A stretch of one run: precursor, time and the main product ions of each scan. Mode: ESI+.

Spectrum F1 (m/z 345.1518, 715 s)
```
219.0644[100]
145.0644[25]
93.0705[24]
237.0719[23]
173.0600[21]
69.0718[20]
207.1047[17]
83.0470[15]
121.0628[12]
205.0879[12]
217.0925[11]
231.1007[11]
271.1246[10]
117.0697[9]
111.1180[7]
95.0498[7]
109.1076[7]
187.0749[7]
175.0756[7]
189.0948[6]
229.1182[6]
81.0702[6]
191.1042[6]
111.0778[6]
243.1013[6]
159.0825[6]
215.1056[6]
147.0778[5]
```

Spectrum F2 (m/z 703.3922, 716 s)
```
339.2173[100]
321.2078[86]
340.2200[38]
322.2121[15]
365.1985[15]
303.1894[11]
193.0886[9]
347.1894[9]
179.0645[6]
195.1595[4]
348.1793[4]
323.2420[4]
366.1896[4]
363.2943[3]
330.2141[3]
```

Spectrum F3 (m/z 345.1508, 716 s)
```
219.0661[100]
69.0702[26]
173.0606[24]
93.0687[22]
145.0666[20]
237.0809[19]
207.1016[16]
191.1019[13]
121.0664[11]
245.1154[10]
95.0856[10]
299.1582[9]
217.0858[8]
81.0711[8]
229.1240[7]
205.0815[7]
117.0731[7]
271.1395[7]
187.0786[7]
243.1064[7]
159.0792[6]
204.0444[6]
83.0488[6]
111.1182[5]
309.1622[5]
175.0773[5]
253.1623[5]
283.1611[5]
```

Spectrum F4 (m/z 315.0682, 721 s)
```
300.0620[100]
301.0653[14]
168.0053[6]
133.0613[3]
299.0687[3]
283.0529[2]
161.0890[2]
205.0848[2]
231.2091[2]
105.0649[2]
195.1456[2]
```

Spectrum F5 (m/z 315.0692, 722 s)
```
300.0648[100]
301.0682[15]
168.0022[5]
302.0681[3]
215.1126[2]
241.1133[2]
169.0002[1]
187.1112[1]
279.1954[1]
233.1867[1]
83.0920[1]
269.0939[1]
257.0352[1]
269.1674[1]
93.0634[1]
205.1146[1]
215.1734[1]
```

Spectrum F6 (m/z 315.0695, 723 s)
```
300.0622[100]
301.0663[19]
168.0048[6]
302.0692[2]
272.0750[2]
95.0846[1]
```

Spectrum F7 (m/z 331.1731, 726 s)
```
107.0858[100]
67.0541[83]
207.1012[64]
79.0536[39]
189.0916[22]
91.0556[19]
95.0870[14]
231.0986[11]
205.0848[11]
208.1055[11]
108.0876[10]
232.1043[8]
161.0991[7]
81.0707[7]
187.0790[7]
125.0929[7]
245.1206[6]
257.1219[6]
68.0593[6]
229.1228[5]
65.0373[5]
246.1399[5]
313.1853[5]
233.1122[4]
121.0616[4]
93.0693[4]
143.0858[4]
105.0752[4]
```

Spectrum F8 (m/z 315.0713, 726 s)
```
300.0627[100]
301.0667[23]
168.0052[7]
133.0604[2]
295.3426[1]
300.1915[1]
269.0828[1]
175.1048[1]
227.1073[1]
168.0800[1]
```

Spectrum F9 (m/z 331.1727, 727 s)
```
67.0540[100]
107.0851[97]
207.1036[54]
79.0542[36]
189.0920[18]
91.0547[16]
161.0940[12]
81.0689[12]
95.0853[12]
125.0953[12]
105.0689[11]
231.1013[11]
108.0894[8]
208.1028[8]
245.1132[7]
205.0818[6]
232.1090[6]
187.0827[6]
159.0801[5]
233.1148[4]
167.0715[4]
217.1202[4]
201.0869[4]
68.0591[3]
313.1904[3]
99.0800[3]
143.0850[3]
215.1050[3]
```

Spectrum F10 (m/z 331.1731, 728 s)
```
107.0858[100]
67.0546[99]
207.1025[61]
79.0543[36]
189.0917[23]
91.0542[15]
95.0855[13]
231.1036[12]
208.1041[10]
108.0897[10]
125.0969[9]
81.0699[9]
161.0961[9]
159.0830[9]
205.0882[9]
232.1080[7]
105.0699[7]
68.0586[6]
65.0398[6]
245.1157[6]
187.0802[5]
233.1177[4]
93.0703[4]
313.1839[4]
217.1192[4]
257.1195[4]
190.0983[3]
171.0790[3]
```

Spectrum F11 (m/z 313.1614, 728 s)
```
300.0655[100]
301.0577[10]
241.1705[6]
194.1091[6]
300.2112[6]
239.1224[5]
107.0871[5]
147.0789[5]
189.1223[5]
205.0902[5]
285.0287[5]
135.1134[5]
257.0905[5]
```

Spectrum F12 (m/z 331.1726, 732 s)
```
107.0857[100]
67.0543[93]
207.1018[55]
79.0545[31]
189.0899[18]
91.0544[15]
231.1035[10]
232.1084[9]
108.0903[8]
95.0854[8]
125.0968[7]
208.1060[7]
159.0806[7]
161.0959[6]
105.0697[6]
81.0706[6]
68.0583[6]
187.0758[6]
245.1163[5]
205.0853[4]
167.0722[4]
217.1213[4]
109.0980[3]
77.0381[3]
175.0784[3]
65.0398[3]
233.1127[3]
97.1007[3]
```

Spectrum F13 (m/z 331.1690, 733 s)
```
107.0857[100]
67.0542[95]
207.1019[65]
79.0539[35]
189.0906[20]
91.0538[18]
231.1022[11]
95.0847[11]
108.0888[9]
232.1098[9]
125.0960[9]
81.0698[8]
208.1068[8]
105.0713[8]
161.0968[7]
159.0791[7]
245.1197[6]
167.0717[6]
217.1215[6]
187.0730[6]
68.0574[5]
205.0873[5]
93.0693[4]
131.0839[4]
121.0631[4]
233.1139[4]
313.1875[3]
175.0737[3]
```

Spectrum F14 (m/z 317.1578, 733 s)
```
259.1338[100]
241.1234[68]
215.1420[65]
171.0819[60]
299.1635[55]
199.1131[50]
213.1253[40]
255.1746[33]
185.0944[26]
159.0782[25]
188.0837[24]
242.1242[17]
173.0984[17]
260.1347[16]
189.0938[16]
201.0946[15]
281.1531[14]
161.0930[13]
160.0872[13]
157.0654[12]
239.1313[12]
227.1404[12]
197.1020[12]
187.0763[12]
113.0957[11]
201.1307[11]
255.1380[10]
172.0862[10]
```

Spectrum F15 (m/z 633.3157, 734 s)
```
299.1636[100]
317.1739[38]
300.1671[26]
255.1769[8]
259.1327[7]
318.1817[6]
185.1048[4]
301.1574[4]
263.0748[4]
```

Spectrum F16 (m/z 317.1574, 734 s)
```
241.1222[100]
259.1348[82]
215.1434[59]
213.1290[56]
171.0791[54]
299.1624[46]
199.1103[45]
255.1731[30]
159.0827[29]
201.0929[28]
260.1363[25]
185.0960[24]
173.0937[21]
197.0941[19]
188.0834[16]
157.0639[16]
71.0482[15]
242.1323[15]
199.0784[13]
239.1435[13]
184.0886[13]
169.0659[12]
189.0858[12]
255.1389[12]
211.1107[11]
225.0952[11]
192.0777[10]
200.1147[10]
```

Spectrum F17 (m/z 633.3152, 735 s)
```
299.1624[100]
317.1720[33]
300.1642[20]
255.1761[10]
318.1684[5]
259.1356[4]
215.1444[3]
213.1269[2]
318.2481[2]
301.1710[2]
281.1466[2]
256.2044[2]
383.0409[2]
235.9219[2]
270.6986[2]
256.1690[2]
423.1680[2]
617.2258[1]
```

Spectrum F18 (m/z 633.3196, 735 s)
```
299.1658[100]
317.1766[29]
300.1693[22]
255.1756[10]
318.1794[8]
259.1322[5]
213.1250[3]
199.1192[2]
215.1748[2]
256.1796[2]
281.2032[2]
301.1669[2]
220.9370[2]
215.1391[2]
260.1343[2]
617.4229[2]
```

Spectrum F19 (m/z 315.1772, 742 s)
```
245.1180[100]
207.1001[77]
239.1094[55]
231.1022[54]
257.1163[48]
232.1085[43]
83.0841[42]
171.0798[41]
81.0684[31]
259.1306[30]
215.1018[28]
69.0697[24]
225.1258[23]
240.1084[23]
269.1796[23]
219.1055[22]
246.1194[22]
215.0718[20]
213.1263[19]
241.1204[19]
95.0816[17]
67.0610[17]
107.0931[17]
201.1225[17]
299.1615[17]
189.0862[16]
109.1026[15]
172.0869[15]
```

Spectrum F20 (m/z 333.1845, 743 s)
```
67.0542[100]
107.0866[88]
207.1021[83]
231.1024[45]
189.0911[36]
79.0559[34]
208.1066[24]
315.1964[23]
108.0883[20]
161.0944[19]
91.0537[19]
68.0561[17]
109.0991[16]
205.0888[14]
81.0692[14]
191.1031[13]
217.1185[13]
199.1138[13]
245.1203[13]
108.1098[11]
95.0878[11]
119.0804[10]
215.1050[10]
227.1447[10]
143.0818[10]
125.0932[10]
159.0761[10]
187.0697[9]
```

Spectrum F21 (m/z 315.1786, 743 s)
```
245.1198[100]
231.1032[76]
207.0998[74]
259.1323[34]
232.1122[31]
239.1115[25]
189.0894[25]
240.1104[22]
83.0857[22]
257.1149[21]
258.1229[20]
219.0988[20]
246.1213[19]
69.0687[17]
233.1096[17]
109.1010[17]
193.0773[15]
241.1198[15]
81.0672[15]
171.0799[15]
161.0925[14]
185.1026[12]
173.0989[12]
199.1090[12]
191.0768[12]
153.0543[11]
159.0916[11]
217.0844[11]
```

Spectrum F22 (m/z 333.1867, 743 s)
```
67.0527[100]
207.1012[74]
107.0859[72]
79.0540[47]
231.1018[31]
189.0923[27]
109.0999[23]
208.1044[22]
315.1947[22]
191.1073[21]
245.1173[21]
331.1916[18]
81.0707[17]
232.1008[17]
105.0698[17]
108.0881[17]
161.0958[16]
95.0859[13]
91.0536[13]
159.0847[12]
68.0576[11]
187.0774[9]
167.0732[9]
241.1187[8]
189.0477[8]
173.0999[8]
190.0985[8]
119.0925[8]
```

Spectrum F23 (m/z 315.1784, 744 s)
```
245.1175[100]
207.1019[76]
231.1003[57]
259.1290[46]
232.1089[35]
109.0977[26]
189.0882[26]
83.0845[25]
246.1203[24]
95.0842[21]
187.0804[15]
161.0948[14]
185.0958[14]
233.1158[14]
189.1201[12]
219.0986[11]
213.0896[11]
300.1678[11]
213.1261[10]
191.0993[10]
269.1907[10]
171.0828[10]
230.0844[10]
243.1221[10]
69.0672[10]
255.1416[10]
257.1207[10]
300.0608[9]
```

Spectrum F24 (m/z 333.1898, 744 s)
```
67.0540[100]
107.0866[67]
207.1043[58]
315.1948[38]
231.1015[35]
189.0889[32]
79.0555[28]
191.1062[23]
245.1167[18]
68.0546[18]
161.0982[18]
108.0895[17]
95.0842[16]
81.0689[16]
208.1054[16]
232.1100[14]
171.0837[14]
205.0851[13]
331.1945[13]
167.0791[13]
153.0528[13]
190.0956[12]
187.0812[11]
91.0542[11]
215.1063[11]
259.1302[11]
109.1015[11]
233.1129[10]
```

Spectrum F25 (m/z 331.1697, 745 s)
```
67.0543[100]
107.0857[90]
207.1027[51]
189.0910[34]
79.0545[32]
91.0544[17]
231.1002[15]
95.0874[14]
208.1054[13]
125.0981[12]
315.1900[11]
105.0686[11]
81.0701[9]
232.1063[9]
245.1162[8]
187.0792[7]
313.1803[6]
167.0695[6]
205.0887[6]
161.0964[6]
108.0877[6]
191.1044[6]
159.0811[5]
243.1071[5]
177.0856[5]
143.0870[5]
175.0730[5]
217.1194[5]
```

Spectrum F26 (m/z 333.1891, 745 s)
```
67.0539[100]
107.0854[77]
207.1014[53]
189.0907[33]
231.1020[26]
79.0542[21]
315.1960[20]
208.1036[18]
161.0954[16]
125.0965[12]
245.1143[12]
109.1011[12]
167.0705[11]
91.0541[11]
232.1134[11]
159.0827[11]
93.0704[9]
68.0572[9]
331.1957[9]
108.0907[8]
105.0694[8]
191.1045[8]
205.0868[7]
95.0848[7]
215.0993[7]
199.1104[7]
69.0700[6]
81.0677[6]
```

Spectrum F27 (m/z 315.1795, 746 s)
```
245.1201[100]
207.1057[75]
231.1021[64]
232.1072[42]
259.1339[36]
219.1015[26]
246.1258[24]
109.0983[23]
161.0939[18]
213.0896[18]
233.1229[17]
208.1046[16]
189.0937[15]
191.1048[15]
300.0694[13]
81.0711[12]
83.0880[12]
233.1611[11]
177.0555[10]
258.1210[10]
69.0687[10]
239.1025[10]
143.0888[10]
167.0671[9]
197.1121[9]
193.0886[9]
187.1027[9]
199.1113[9]
```

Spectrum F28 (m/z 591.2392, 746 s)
```
462.1283[100]
573.2478[84]
461.1285[71]
573.3427[61]
```

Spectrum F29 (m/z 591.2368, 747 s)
```
573.3107[100]
333.2369[80]
573.2480[78]
```

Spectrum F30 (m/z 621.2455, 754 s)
```
603.2542[100]
604.2368[78]
491.1339[64]
```

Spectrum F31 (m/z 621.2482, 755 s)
```
491.1454[100]
603.2999[87]
604.2559[74]
619.2749[66]
345.2497[59]
105.0937[53]
```

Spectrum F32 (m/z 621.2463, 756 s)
```
603.2446[100]
491.1150[78]
```

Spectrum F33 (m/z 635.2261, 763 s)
```
487.1034[100]
617.2417[96]
599.2111[48]
618.2513[46]
283.2079[40]
473.0870[38]
599.2625[34]
600.2285[30]
588.5942[27]
191.0683[27]
215.1424[27]
465.2115[26]
633.2389[26]
488.1718[26]
315.1891[24]
508.7841[24]
597.4788[24]
619.2491[24]
```

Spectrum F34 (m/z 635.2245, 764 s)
```
617.2347[100]
487.1082[41]
618.2466[36]
599.2388[23]
488.1058[14]
473.0752[13]
423.0823[12]
216.1620[11]
599.3326[11]
```

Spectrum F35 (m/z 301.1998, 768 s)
```
161.0949[100]
215.1435[71]
227.1430[60]
175.1111[42]
159.0879[27]
147.0808[25]
189.0911[22]
185.0942[21]
173.0972[18]
133.0636[18]
209.1311[17]
191.1120[17]
216.1443[16]
245.1518[15]
187.1081[14]
175.0784[13]
69.0668[13]
283.2028[12]
201.1279[12]
162.1054[11]
228.1695[11]
143.0841[11]
145.0689[11]
133.0936[10]
199.1464[10]
213.1273[10]
171.0837[10]
190.0945[9]
```

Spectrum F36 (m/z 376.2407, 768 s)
```
302.1924[100]
293.1834[84]
292.2007[73]
303.1922[59]
231.0899[51]
218.1176[48]
```

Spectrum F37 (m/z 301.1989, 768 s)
```
161.0957[100]
215.1438[77]
227.1447[40]
175.1129[28]
147.0820[24]
159.0795[22]
173.0957[22]
191.1061[19]
189.0883[16]
216.1432[15]
133.0657[15]
175.0743[15]
209.1315[12]
283.2030[11]
185.1013[11]
109.1009[11]
69.0678[10]
213.1279[9]
245.1507[8]
201.1217[8]
171.0851[7]
162.0989[7]
199.1459[7]
176.1167[6]
135.0785[6]
228.1510[6]
121.0656[6]
174.0979[5]
```

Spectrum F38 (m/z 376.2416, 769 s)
```
302.1849[100]
292.1983[51]
293.1887[29]
275.1854[24]
209.1292[23]
303.1890[19]
358.2521[16]
218.1320[16]
294.1933[10]
95.1058[10]
208.1442[9]
359.2490[9]
347.1846[8]
277.1690[8]
342.1425[8]
```

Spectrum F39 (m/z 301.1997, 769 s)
```
161.0967[100]
215.1434[78]
227.1440[43]
175.1106[35]
173.0967[26]
147.0802[24]
189.0903[22]
159.0807[21]
191.1067[19]
185.0964[16]
133.0651[16]
283.2063[14]
189.1204[13]
209.1318[12]
216.1497[12]
228.1455[11]
175.0757[11]
162.0992[10]
69.0698[10]
201.1279[10]
213.1285[9]
109.1001[8]
187.1107[7]
199.1456[7]
171.0826[7]
199.1150[7]
107.0519[6]
121.0635[6]
```

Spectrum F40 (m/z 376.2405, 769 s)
```
302.1865[100]
292.2008[67]
293.1921[51]
209.1268[29]
303.1933[20]
358.2571[20]
294.1942[15]
218.1258[10]
208.1395[10]
275.1714[9]
210.1131[7]
274.1921[7]
219.1101[7]
274.2773[6]
373.2244[6]
54.8951[6]
218.1878[5]
279.1430[5]
291.1772[5]
```

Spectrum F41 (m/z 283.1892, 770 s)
```
227.1426[100]
199.1111[51]
213.1281[48]
185.0985[39]
171.0785[37]
241.1603[36]
215.1527[20]
173.0977[17]
229.1552[15]
214.1313[15]
201.1337[15]
240.1523[14]
198.1085[14]
197.1370[12]
159.0803[12]
228.1442[11]
253.1496[11]
158.0819[11]
226.1391[11]
109.0998[10]
212.1471[10]
242.1601[9]
93.0653[9]
255.1786[9]
186.1026[9]
157.1028[8]
```

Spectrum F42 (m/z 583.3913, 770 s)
```
565.4048[100]
566.4073[41]
109.1019[25]
283.2059[24]
509.3405[18]
455.2894[9]
510.3405[9]
567.4061[9]
175.1132[8]
457.3076[5]
527.3506[5]
456.3078[5]
227.1416[5]
229.1579[5]
281.1912[5]
284.2097[4]
441.2757[4]
110.1016[4]
187.1107[4]
453.2824[4]
203.1444[4]
189.1255[4]
213.1264[3]
269.1900[3]
497.3426[3]
537.4046[3]
215.1494[3]
243.1768[3]
```

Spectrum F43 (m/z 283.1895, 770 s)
```
227.1430[100]
241.1569[49]
185.0960[46]
213.1275[39]
228.1460[29]
199.1127[24]
171.0876[22]
173.0897[20]
215.1363[17]
201.1295[17]
242.1613[16]
212.1170[13]
228.1853[10]
143.0855[9]
170.0755[9]
225.1296[9]
255.2088[8]
95.0857[8]
158.0695[8]
175.1331[8]
187.1073[7]
189.1326[7]
214.1391[6]
157.0930[6]
```

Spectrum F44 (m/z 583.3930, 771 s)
```
565.4027[100]
566.4084[46]
109.1010[27]
509.3421[19]
283.2054[16]
510.3503[8]
455.2987[7]
284.2065[7]
229.1585[6]
567.4155[6]
175.1136[6]
203.1433[5]
527.3574[4]
269.1867[4]
456.2936[4]
295.2090[4]
313.2168[4]
110.1027[3]
215.1434[3]
227.1400[3]
453.2756[3]
95.0851[3]
495.3155[3]
537.4174[3]
547.3859[3]
457.2997[2]
483.3354[2]
297.2215[2]
```

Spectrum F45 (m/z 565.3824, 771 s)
```
109.1020[100]
509.3421[96]
293.1895[56]
455.2909[30]
283.2037[28]
175.1199[26]
231.1721[23]
510.3491[23]
229.1613[21]
283.2507[18]
295.2112[18]
453.2847[18]
123.1165[18]
107.0838[17]
454.2896[17]
294.1996[16]
215.1473[15]
441.2814[14]
95.0832[13]
282.2101[13]
397.2155[13]
345.3023[13]
243.1671[12]
457.2846[12]
415.2714[11]
121.0652[11]
281.1907[11]
425.3397[11]
```

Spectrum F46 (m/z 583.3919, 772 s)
```
565.4041[100]
566.4086[45]
109.1015[31]
283.2049[20]
509.3457[18]
455.2965[11]
510.3434[7]
567.4120[6]
175.1120[6]
456.2922[5]
313.2118[5]
203.1458[5]
229.1620[5]
527.3607[4]
453.2754[3]
281.1906[3]
284.2137[3]
215.1424[3]
547.3956[3]
537.4169[3]
269.1919[3]
295.2058[3]
231.1727[2]
497.3362[2]
227.1484[2]
241.1608[2]
528.3370[2]
297.2252[2]
```

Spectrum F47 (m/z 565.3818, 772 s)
```
109.1005[100]
509.3429[88]
293.1898[48]
455.2880[33]
510.3365[31]
229.1615[30]
281.1932[22]
295.1987[21]
283.2197[17]
175.1064[14]
239.1376[14]
294.2167[14]
241.1414[14]
454.2503[13]
456.2854[13]
215.1492[13]
337.2204[13]
453.3008[13]
441.2634[12]
201.1278[12]
81.0703[12]
402.2705[12]
285.2229[11]
385.2161[11]
495.3352[11]
243.1747[10]
284.2312[10]
296.2440[10]
```

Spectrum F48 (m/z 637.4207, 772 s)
```
301.2155[100]
283.2054[83]
565.4033[67]
245.1536[48]
215.1441[47]
566.4075[41]
271.2059[37]
302.2197[29]
175.1130[20]
284.2097[19]
109.1022[18]
583.4166[15]
273.2225[14]
189.0934[14]
509.3376[12]
191.1060[11]
161.0961[11]
584.4141[8]
227.1463[8]
272.2102[7]
246.1570[7]
229.1618[7]
567.4115[7]
455.2976[7]
216.1468[6]
510.3426[6]
175.0740[5]
173.0940[5]
```

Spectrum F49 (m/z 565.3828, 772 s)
```
109.1019[100]
509.3446[69]
293.1921[53]
455.2935[41]
510.3420[36]
175.1106[34]
453.2921[29]
215.1468[26]
495.3290[20]
295.2063[19]
283.2024[18]
217.1496[17]
229.1624[16]
454.2805[16]
281.1906[15]
123.1147[14]
415.3582[12]
441.2928[12]
510.5660[12]
225.1262[11]
523.3478[11]
401.2291[11]
547.4117[11]
387.2762[10]
415.2490[10]
```

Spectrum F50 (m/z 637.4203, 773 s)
```
301.2165[100]
283.2061[75]
565.4039[70]
245.1540[45]
215.1440[40]
271.2067[28]
566.4119[28]
302.2215[24]
109.0996[20]
284.2106[17]
175.1114[17]
189.0897[17]
273.2236[12]
583.4128[12]
246.1567[11]
191.1046[10]
509.3360[10]
227.1427[8]
584.4154[8]
161.0982[8]
229.1603[8]
216.1461[7]
455.2895[6]
567.4168[6]
173.0956[4]
81.0695[4]
272.2080[4]
176.1173[4]
```

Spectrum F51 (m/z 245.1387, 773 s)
```
227.1438[100]
185.0963[43]
157.1007[23]
159.0809[23]
171.0839[21]
215.1443[21]
228.1443[20]
209.1413[18]
212.1206[16]
198.1026[13]
169.1035[12]
173.0934[11]
197.1371[11]
199.1523[11]
199.1064[10]
194.1082[10]
157.0666[9]
183.1132[9]
172.0906[8]
131.0843[8]
143.0864[7]
155.0871[7]
200.1223[6]
69.0694[6]
179.0849[6]
186.1000[6]
117.0700[6]
174.0918[6]
```

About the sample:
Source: Eremophila undulata
MS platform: micrOTOF-Q II
Material: leaf extract
Setting: eremean
Phylogenetic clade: h14
Dataset: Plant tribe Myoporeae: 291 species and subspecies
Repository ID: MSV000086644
